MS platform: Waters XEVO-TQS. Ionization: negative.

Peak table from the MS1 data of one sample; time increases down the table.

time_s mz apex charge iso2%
897 194.876 9.6e5 - -
900 173.172 3.3e6 - -
900 173.044 2.5e6 - -
900 166.962 2.1e6 - -
900 196.860 2.0e6 - -
900 167.090 1.6e6 - -
900 166.578 1.4e6 - -
900 194.940 1.3e6 - -
900 195.004 1.2e6 - -
900 173.877 6.2e5 - -
902 154.542 1.8e6 - -
902 194.684 1.0e6 - -
902 155.310 9.8e5 - -
902 203.966 6.2e5 - -
905 196.732 2.1e6 - -
905 197.052 2.0e6 - -
905 154.990 1.7e6 - -
905 167.282 8.1e5 - -
905 168.691 6.2e5 - -
908 178.742 1.2e6 - -
908 196.604 1.1e6 - -
908 194.619 1.0e6 - -
908 154.478 6.5e5 - -
908 168.947 5.6e5 - -
910 155.118 1.3e6 - -
910 421.752 6.2e5 - -
913 450.366 2.1e6 - -
913 166.770 2.0e6 - -
913 166.834 1.9e6 - -
913 422.328 1.9e6 - -
913 154.862 1.9e6 - -
913 450.302 1.8e6 - -
913 196.924 1.8e6 - -
913 422.520 1.7e6 - -
913 450.173 1.7e6 - -
913 421.880 1.3e6 - -
913 450.622 1.0e6 - -
913 197.308 8.7e5 - -
915 141.033 1.7e6 - -
915 117.217 1.6e6 - -
